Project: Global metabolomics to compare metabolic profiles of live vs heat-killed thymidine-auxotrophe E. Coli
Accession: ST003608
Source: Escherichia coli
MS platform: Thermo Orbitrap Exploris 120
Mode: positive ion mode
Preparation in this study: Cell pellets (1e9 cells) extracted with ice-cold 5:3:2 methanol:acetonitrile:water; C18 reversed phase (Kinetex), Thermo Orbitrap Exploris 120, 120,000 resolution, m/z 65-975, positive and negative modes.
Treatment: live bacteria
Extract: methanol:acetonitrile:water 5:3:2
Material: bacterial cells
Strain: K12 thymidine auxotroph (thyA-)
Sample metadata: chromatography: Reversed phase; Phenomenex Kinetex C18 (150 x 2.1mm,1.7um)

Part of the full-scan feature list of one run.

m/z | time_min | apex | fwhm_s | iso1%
143.959 | 3.75 | 1.8e6 | 2 | -
188.979 | 3.75 | 1.5e6 | 3 | -
111.020 | 3.75 | 1.3e8 | 2 | 0
99.512 | 3.75 | 2.2e7 | 3 | -
113.964 | 3.75 | 1.8e7 | 1 | -
111.522 | 3.75 | 1.3e7 | 3 | -
139.988 | 3.75 | 1.1e7 | 2 | 5
207.018 | 3.75 | 9.9e6 | 2 | 7
100.510 | 3.75 | 7.8e6 | 2 | -
91.505 | 3.75 | 4.9e6 | 3 | -
109.522 | 3.75 | 4.7e6 | 2 | -
111.519 | 3.75 | 3.9e6 | 3 | -
125.986 | 3.75 | 3.1e6 | 3 | -
140.996 | 3.75 | 2.8e6 | 3 | -
156.991 | 3.75 | 2.8e6 | 4 | -
165.991 | 3.75 | 2.8e6 | 2 | -
98.014 | 3.75 | 2.6e6 | 2 | -
115.964 | 3.75 | 2.3e6 | 3 | -
184.001 | 3.75 | 2.1e6 | 3 | -
132.035 | 3.75 | 2.0e6 | 3 | -
289.889 | 3.75 | 2.0e6 | 2 | -
181.988 | 3.75 | 1.8e6 | 2 | -
226.012 | 3.75 | 1.5e6 | 3 | 13
102.536 | 3.75 | 1.3e6 | 2 | -
271.917 | 3.75 | 1.3e6 | 2 | -
100.014 | 3.75 | 1.3e6 | 2 | -
169.977 | 3.75 | 1.3e6 | 2 | -
167.986 | 3.75 | 1.2e6 | 2 | -
98.512 | 3.76 | 8.3e7 | 2 | -
102.034 | 3.76 | 1.8e7 | 2 | -
122.547 | 3.76 | 3.3e6 | 3 | -
132.531 | 3.76 | 6.8e6 | 2 | -
90.526 | 3.76 | 6.3e6 | 1 | -
112.518 | 3.76 | 1.9e6 | 3 | -
110.522 | 3.77 | 2.0e7 | 5 | -
90.507 | 3.77 | 1.1e7 | 2 | -
328.915 | 3.77 | 5.3e6 | 5 | 10
110.519 | 3.77 | 2.9e6 | 3 | -
77.999 | 3.77 | 1.9e6 | 2 | -
110.020 | 3.77 | 2.2e8 | 2 | 0
98.512 | 3.77 | 9.7e7 | 2 | -
89.507 | 3.77 | 8.5e7 | 2 | -
182.985 | 3.77 | 5.8e7 | 6 | 5
154.990 | 3.77 | 4.3e7 | 10 | -
141.959 | 3.77 | 2.0e7 | 11 | 3
109.023 | 3.77 | 1.4e7 | 2 | -
130.533 | 3.77 | 8.1e6 | 2 | -
205.017 | 3.77 | 6.8e6 | 4 | 8
287.889 | 3.77 | 6.6e6 | 5 | -
159.969 | 3.77 | 5.9e6 | 2 | 4
110.520 | 3.77 | 5.2e6 | 8 | -
88.509 | 3.77 | 4.7e6 | 3 | -
118.528 | 3.77 | 4.2e6 | 2 | -
130.522 | 3.77 | 3.9e6 | 4 | -
163.991 | 3.77 | 3.9e6 | 3 | -
180.990 | 3.77 | 3.2e6 | 6 | 20
119.014 | 3.77 | 3.1e6 | 2 | -
152.995 | 3.77 | 2.7e6 | 10 | -
138.995 | 3.77 | 2.2e6 | 5 | -
305.899 | 3.77 | 1.5e6 | 5 | -
89.507 | 3.78 | 8.0e7 | 2 | -
68.993 | 3.78 | 3.2e6 | 3 | -
119.536 | 3.78 | 2.8e6 | 6 | -
85.076 | 3.78 | 1.7e6 | 2 | -
111.020 | 3.78 | 7.3e7 | 1 | 0
195.993 | 3.78 | 2.7e6 | 4 | -
90.507 | 3.78 | 6.1e6 | 2 | -
172.956 | 3.78 | 3.8e6 | 3 | -
99.013 | 3.78 | 1.8e6 | 26 | -
183.986 | 3.78 | 1.2e6 | 9 | -
98.512 | 3.79 | 9.6e7 | 2 | -
89.507 | 3.79 | 8.3e7 | 3 | -
111.020 | 3.79 | 5.4e7 | 2 | 1
111.522 | 3.79 | 5.1e6 | 4 | 10
77.999 | 3.79 | 2.6e6 | 10 | -
116.524 | 3.79 | 1.5e6 | 5 | -
126.972 | 3.79 | 1.2e6 | 4 | -
113.964 | 3.79 | 2.2e7 | 1 | 3
84.081 | 3.79 | 2.1e6 | 13 | -
155.994 | 3.79 | 1.9e6 | 6 | -
167.999 | 3.79 | 1.6e6 | 6 | -
110.020 | 3.80 | 1.9e8 | 1 | 0
89.507 | 3.80 | 7.4e7 | 1 | -
165.983 | 3.80 | 1.2e6 | 4 | -
131.534 | 3.80 | 7.7e6 | 4 | -
174.953 | 3.80 | 1.3e6 | 6 | -
318.887 | 3.80 | 1.2e6 | 7 | -
99.512 | 3.81 | 7.6e6 | 7 | -
90.007 | 3.81 | 1.5e6 | 13 | -
113.964 | 3.82 | 2.2e7 | 2 | -
97.515 | 3.82 | 5.7e6 | 9 | -
90.009 | 3.82 | 4.9e6 | 20 | -
159.969 | 3.82 | 3.8e6 | 4 | 5
202.078 | 3.82 | 2.1e6 | 37 | -
98.512 | 3.83 | 8.7e7 | 2 | -
99.014 | 3.83 | 6.4e6 | 26 | -
282.910 | 3.83 | 1.2e6 | 5 | 16
113.964 | 3.83 | 2.3e7 | 2 | -
131.974 | 3.83 | 3.3e6 | 6 | -
110.020 | 3.84 | 1.6e8 | 4 | -
110.020 | 3.85 | 1.5e8 | 1 | -
88.509 | 3.85 | 4.3e6 | 7 | -
131.534 | 3.85 | 2.8e6 | 4 | -
98.512 | 3.86 | 8.6e7 | 3 | 0
68.994 | 3.86 | 2.5e6 | 2 | -
89.507 | 3.86 | 6.9e7 | 3 | -
98.512 | 3.87 | 8.4e7 | 1 | 0
113.964 | 3.87 | 2.1e7 | 1 | -
119.536 | 3.87 | 1.9e6 | 9 | -
110.522 | 3.87 | 1.3e7 | 2 | -
89.507 | 3.88 | 6.1e7 | 2 | -
110.020 | 3.90 | 1.2e8 | 1 | -
98.512 | 3.90 | 7.3e7 | 1 | -
113.964 | 3.90 | 2.0e7 | 2 | -
131.974 | 3.90 | 3.2e6 | 3 | -
159.969 | 3.90 | 3.5e6 | 10 | -
90.507 | 3.90 | 2.1e6 | 1 | -
111.522 | 3.90 | 1.6e6 | 1 | -
98.512 | 3.91 | 7.5e7 | 2 | -
102.034 | 3.91 | 4.2e6 | 4 | -
130.533 | 3.91 | 3.1e6 | 3 | -
110.522 | 3.91 | 1.0e7 | 2 | 12
156.991 | 3.91 | 1.2e6 | 4 | -
97.515 | 3.92 | 4.8e6 | 6 | -
131.534 | 3.92 | 1.7e6 | 5 | -
111.020 | 3.92 | 1.9e7 | 7 | -
88.509 | 3.92 | 3.4e6 | 1 | -
131.974 | 3.92 | 2.9e6 | 1 | -
186.956 | 3.92 | 2.2e6 | 8 | -
68.993 | 3.93 | 1.9e6 | 2 | -
113.964 | 3.93 | 1.9e7 | 1 | -
199.988 | 3.93 | 2.2e6 | 6 | -
110.020 | 3.94 | 1.1e8 | 5 | 0
88.509 | 3.94 | 3.1e6 | 3 | -
89.507 | 3.95 | 5.3e7 | 1 | -
113.964 | 3.95 | 1.9e7 | 2 | -
90.507 | 3.95 | 1.9e6 | 1 | -
112.018 | 3.95 | 5.9e6 | 2 | -
102.034 | 3.95 | 3.1e6 | 3 | -
68.993 | 3.95 | 2.1e6 | 5 | -
77.999 | 3.95 | 1.9e6 | 1 | -
89.507 | 3.96 | 5.4e7 | 2 | -
118.528 | 3.96 | 2.8e6 | 2 | -
186.956 | 3.96 | 2.8e6 | 3 | -
90.507 | 3.96 | 1.4e6 | 1 | -
158.961 | 3.96 | 7.7e6 | 4 | -
98.512 | 3.97 | 7.1e7 | 4 | -
99.512 | 3.97 | 4.0e6 | 2 | -
90.507 | 3.97 | 1.4e6 | 2 | -
98.512 | 3.98 | 6.9e7 | 1 | 0
201.008 | 3.98 | 2.5e6 | 9 | 7
90.507 | 3.98 | 1.4e6 | 1 | -
110.020 | 3.99 | 9.0e7 | 2 | -
89.507 | 3.99 | 4.9e7 | 3 | 2
110.522 | 3.99 | 8.5e6 | 9 | -
199.988 | 3.99 | 3.1e6 | 14 | -
98.512 | 3.99 | 6.9e7 | 1 | -
186.956 | 3.99 | 3.2e6 | 2 | -
113.964 | 4.00 | 1.8e7 | 3 | -
109.023 | 4.00 | 5.4e6 | 2 | -
102.034 | 4.00 | 3.0e6 | 4 | -
98.512 | 4.00 | 6.9e7 | 2 | -
158.961 | 4.00 | 9.1e6 | 3 | -
97.515 | 4.00 | 4.0e6 | 2 | -
118.528 | 4.00 | 2.6e6 | 2 | -
171.993 | 4.00 | 1.8e6 | 6 | -
77.999 | 4.01 | 2.1e6 | 3 | -
111.020 | 4.01 | 1.1e7 | 2 | -
90.526 | 4.01 | 2.1e6 | 10 | -
112.018 | 4.02 | 3.9e6 | 1 | -
99.512 | 4.02 | 3.6e6 | 14 | -
89.507 | 4.03 | 4.6e7 | 2 | -
182.985 | 4.03 | 1.8e7 | 11 | -
171.993 | 4.03 | 1.7e6 | 1 | -
184.986 | 4.03 | 1.2e6 | 5 | -
110.020 | 4.03 | 7.4e7 | 2 | -
110.522 | 4.03 | 6.4e6 | 2 | -
77.999 | 4.03 | 1.9e6 | 2 | -
169.977 | 4.03 | 1.6e6 | 24 | -
119.536 | 4.04 | 1.5e6 | 2 | -
98.512 | 4.04 | 6.4e7 | 2 | 0
89.507 | 4.04 | 4.4e7 | 5 | -
113.964 | 4.04 | 1.6e7 | 1 | -
111.020 | 4.04 | 1.0e7 | 3 | -
68.993 | 4.04 | 1.5e6 | 2 | -
158.961 | 4.05 | 9.5e6 | 11 | -
97.515 | 4.05 | 3.8e6 | 2 | -
171.993 | 4.05 | 1.7e6 | 12 | -
130.533 | 4.05 | 1.3e6 | 3 | -
98.512 | 4.06 | 6.3e7 | 2 | -
97.515 | 4.06 | 3.6e6 | 2 | 2
176.972 | 4.06 | 1.8e6 | 19 | -
186.956 | 4.07 | 3.0e6 | 10 | -
90.526 | 4.07 | 2.0e6 | 2 | -
77.999 | 4.07 | 1.8e6 | 2 | -
68.993 | 4.07 | 1.5e6 | 2 | -
119.536 | 4.07 | 1.3e6 | 2 | -
98.512 | 4.08 | 5.7e7 | 1 | -
88.509 | 4.08 | 2.2e6 | 2 | -
109.023 | 4.09 | 4.2e6 | 9 | -
119.536 | 4.09 | 1.2e6 | 1 | -
118.528 | 4.10 | 2.1e6 | 3 | -
110.522 | 4.10 | 4.2e6 | 2 | -
97.515 | 4.10 | 3.3e6 | 1 | -
90.009 | 4.10 | 2.4e6 | 7 | -
98.512 | 4.10 | 5.6e7 | 1 | -
113.964 | 4.10 | 1.5e7 | 5 | -
131.974 | 4.10 | 2.3e6 | 3 | -
89.507 | 4.11 | 3.5e7 | 1 | -
68.993 | 4.11 | 1.4e6 | 2 | -
119.536 | 4.11 | 1.4e6 | 3 | -
98.512 | 4.12 | 5.5e7 | 1 | -
89.507 | 4.12 | 3.6e7 | 1 | -
112.018 | 4.12 | 3.1e6 | 4 | -
98.512 | 4.13 | 5.4e7 | 3 | -
90.526 | 4.13 | 2.0e6 | 2 | -
110.020 | 4.13 | 5.0e7 | 4 | 0
89.507 | 4.14 | 3.4e7 | 2 | -
113.964 | 4.14 | 1.2e7 | 1 | -
118.528 | 4.14 | 1.5e6 | 4 | -
68.993 | 4.14 | 1.4e6 | 3 | -
113.964 | 4.15 | 1.2e7 | 2 | -
102.034 | 4.15 | 1.8e6 | 7 | -
77.999 | 4.15 | 1.7e6 | 2 | -
98.512 | 4.16 | 4.8e7 | 2 | -
113.964 | 4.18 | 1.0e7 | 3 | -
90.526 | 4.18 | 2.0e6 | 5 | -
89.507 | 4.18 | 2.9e7 | 3 | -
88.509 | 4.18 | 1.6e6 | 2 | 3
110.020 | 4.19 | 3.4e7 | 2 | -
131.974 | 4.20 | 1.8e6 | 2 | -
118.528 | 4.21 | 1.4e6 | 2 | -
89.507 | 4.21 | 2.7e7 | 1 | 0
111.020 | 4.21 | 5.3e6 | 6 | -
110.020 | 4.22 | 3.1e7 | 1 | 0
88.509 | 4.22 | 1.6e6 | 5 | -
89.507 | 4.22 | 2.6e7 | 1 | -
99.512 | 4.22 | 2.6e6 | 4 | -
186.956 | 4.22 | 1.4e6 | 5 | -
131.974 | 4.23 | 1.7e6 | 3 | -
77.999 | 4.23 | 1.4e6 | 2 | -
98.512 | 4.24 | 4.2e7 | 2 | -
110.522 | 4.24 | 2.2e6 | 1 | -
89.507 | 4.24 | 2.4e7 | 1 | -
89.507 | 4.24 | 2.5e7 | 1 | 0
113.964 | 4.24 | 8.5e6 | 2 | -
90.009 | 4.25 | 1.6e6 | 20 | -
98.512 | 4.25 | 3.9e7 | 4 | 0
89.507 | 4.26 | 2.3e7 | 1 | 0
109.023 | 4.26 | 1.8e6 | 4 | -
110.020 | 4.26 | 2.5e7 | 2 | -
89.507 | 4.26 | 2.4e7 | 2 | 0
158.961 | 4.27 | 4.0e6 | 4 | -
90.526 | 4.27 | 2.0e6 | 3 | -
131.974 | 4.27 | 1.5e6 | 4 | -
77.999 | 4.27 | 1.2e6 | 2 | -
89.507 | 4.28 | 2.2e7 | 1 | -
102.034 | 4.28 | 1.3e6 | 4 | -
99.512 | 4.28 | 2.6e6 | 4 | -
112.018 | 4.29 | 1.6e6 | 2 | -
98.512 | 4.30 | 3.7e7 | 2 | 7
88.509 | 4.30 | 1.5e6 | 14 | -
110.020 | 4.31 | 2.2e7 | 3 | -
84.081 | 4.31 | 1.2e6 | 2 | -
98.512 | 4.32 | 3.5e7 | 1 | -
89.507 | 4.32 | 2.1e7 | 1 | -
112.018 | 4.32 | 1.5e6 | 1 | -
111.020 | 4.33 | 3.5e6 | 2 | -
89.507 | 4.33 | 2.1e7 | 2 | -
113.964 | 4.33 | 6.4e6 | 4 | -
109.023 | 4.33 | 1.2e6 | 2 | -
131.974 | 4.34 | 1.3e6 | 2 | -
98.512 | 4.34 | 3.4e7 | 1 | 7
90.526 | 4.34 | 2.0e6 | 6 | -
112.018 | 4.34 | 1.4e6 | 4 | -
77.999 | 4.34 | 1.2e6 | 1 | -
110.020 | 4.36 | 1.6e7 | 2 | -
141.959 | 4.37 | 3.8e6 | 4 | -
131.974 | 4.37 | 1.2e6 | 3 | -
89.507 | 4.37 | 1.8e7 | 3 | -
110.020 | 4.38 | 1.4e7 | 1 | -
99.512 | 4.39 | 2.5e6 | 2 | -
112.018 | 4.39 | 1.3e6 | 1 | -
98.512 | 4.40 | 2.8e7 | 3 | -
97.515 | 4.40 | 1.8e6 | 1 | -
98.512 | 4.41 | 2.8e7 | 2 | -
89.507 | 4.42 | 1.8e7 | 3 | -
111.020 | 4.42 | 2.8e6 | 12 | -
113.964 | 4.42 | 4.8e6 | 4 | -
90.526 | 4.42 | 1.8e6 | 2 | -
97.515 | 4.42 | 1.7e6 | 3 | -
110.020 | 4.44 | 1.1e7 | 2 | -
98.512 | 4.45 | 2.7e7 | 3 | -
98.512 | 4.47 | 2.5e7 | 1 | -
113.964 | 4.47 | 4.2e6 | 3 | -
89.507 | 4.48 | 1.5e7 | 1 | -
90.526 | 4.48 | 1.8e6 | 11 | -
99.014 | 4.48 | 1.6e6 | 2 | -
97.515 | 4.48 | 1.5e6 | 1 | -
89.507 | 4.49 | 1.5e7 | 2 | -
98.512 | 4.49 | 2.5e7 | 3 | -
182.985 | 4.49 | 4.4e6 | 10 | -
141.959 | 4.50 | 3.5e6 | 4 | -
158.961 | 4.50 | 2.3e6 | 5 | -
110.020 | 4.51 | 8.5e6 | 1 | -
84.081 | 4.51 | 1.6e6 | 17 | -
98.512 | 4.53 | 2.3e7 | 2 | -
110.020 | 4.53 | 7.8e6 | 2 | -
89.507 | 4.54 | 1.4e7 | 2 | -
113.964 | 4.55 | 3.4e6 | 2 | -
110.020 | 4.55 | 7.0e6 | 2 | -
99.014 | 4.55 | 1.5e6 | 2 | -
98.512 | 4.56 | 2.1e7 | 1 | -
89.507 | 4.56 | 1.3e7 | 2 | -
158.961 | 4.56 | 2.0e6 | 4 | -
89.507 | 4.59 | 1.3e7 | 1 | -
99.512 | 4.59 | 2.2e6 | 2 | -
141.959 | 4.60 | 3.3e6 | 2 | -
89.507 | 4.61 | 1.2e7 | 3 | -
98.512 | 4.62 | 2.0e7 | 1 | -
110.020 | 4.62 | 6.1e6 | 2 | -
99.512 | 4.63 | 2.1e6 | 1 | -
141.959 | 4.63 | 3.1e6 | 1 | -
98.512 | 4.64 | 2.1e7 | 3 | -
89.507 | 4.64 | 1.1e7 | 1 | -
99.513 | 4.64 | 2.0e6 | 1 | -
110.020 | 4.64 | 5.3e6 | 2 | -
89.507 | 4.64 | 1.1e7 | 4 | -
182.985 | 4.65 | 3.5e6 | 3 | -
141.959 | 4.65 | 3.1e6 | 7 | -
158.961 | 4.65 | 1.9e6 | 5 | -
90.526 | 4.65 | 1.7e6 | 2 | -
98.512 | 4.65 | 1.9e7 | 1 | 10
84.081 | 4.65 | 1.6e6 | 5 | -
111.020 | 4.65 | 1.5e6 | 3 | -
98.512 | 4.66 | 1.8e7 | 1 | -
99.513 | 4.68 | 1.9e6 | 1 | -
98.512 | 4.69 | 1.8e7 | 1 | -
111.020 | 4.69 | 1.4e6 | 2 | -
89.507 | 4.70 | 1.1e7 | 1 | -
99.513 | 4.70 | 2.0e6 | 1 | -
90.526 | 4.70 | 1.6e6 | 3 | -
113.964 | 4.71 | 2.7e6 | 4 | -
99.512 | 4.71 | 2.1e6 | 3 | -
113.964 | 4.72 | 2.3e6 | 1 | -
110.020 | 4.72 | 4.3e6 | 1 | -
89.507 | 4.74 | 1.0e7 | 2 | -
158.961 | 4.75 | 1.6e6 | 2 | -
89.507 | 4.76 | 1.0e7 | 2 | -
113.964 | 4.76 | 2.3e6 | 2 | -
141.959 | 4.77 | 3.0e6 | 4 | -
98.512 | 4.78 | 1.7e7 | 4 | -
113.964 | 4.78 | 2.3e6 | 5 | -
84.081 | 4.78 | 1.7e6 | 3 | -
99.512 | 4.78 | 1.9e6 | 4 | -
90.526 | 4.78 | 1.7e6 | 4 | -
99.513 | 4.79 | 1.8e6 | 1 | -
89.507 | 4.79 | 9.8e6 | 2 | -
111.020 | 4.79 | 1.2e6 | 6 | -
90.526 | 4.80 | 1.6e6 | 2 | -
89.507 | 4.80 | 9.1e6 | 1 | -
110.020 | 4.82 | 3.7e6 | 1 | -
99.512 | 4.82 | 1.9e6 | 4 | -
89.507 | 4.83 | 8.9e6 | 1 | -
98.512 | 4.83 | 1.6e7 | 3 | -
110.020 | 4.83 | 3.9e6 | 2 | -
158.961 | 4.83 | 1.6e6 | 3 | -
110.020 | 4.85 | 3.9e6 | 4 | -
98.512 | 4.85 | 1.5e7 | 1 | 0
141.959 | 4.86 | 2.7e6 | 5 | -
99.513 | 4.86 | 1.8e6 | 1 | -
89.507 | 4.87 | 8.7e6 | 2 | -
113.964 | 4.87 | 2.0e6 | 3 | -
89.507 | 4.88 | 8.7e6 | 1 | -
90.526 | 4.88 | 1.6e6 | 1 | -
98.512 | 4.88 | 1.5e7 | 3 | -
90.526 | 4.89 | 1.6e6 | 1 | -
113.964 | 4.90 | 1.9e6 | 4 | -
89.507 | 4.90 | 8.1e6 | 2 | -
110.020 | 4.91 | 3.4e6 | 4 | -
141.959 | 4.92 | 2.7e6 | 7 | -
98.512 | 4.92 | 1.4e7 | 2 | -
110.020 | 4.93 | 3.2e6 | 1 | -
99.512 | 4.94 | 1.8e6 | 3 | -
90.526 | 4.94 | 1.6e6 | 3 | -
89.507 | 4.95 | 8.7e6 | 3 | -
84.081 | 4.95 | 1.7e6 | 8 | -
99.513 | 4.96 | 1.7e6 | 1 | -
113.964 | 4.96 | 1.8e6 | 3 | -
98.512 | 4.97 | 1.4e7 | 4 | 11
89.507 | 4.98 | 8.1e6 | 1 | -
158.961 | 4.99 | 1.3e6 | 2 | -
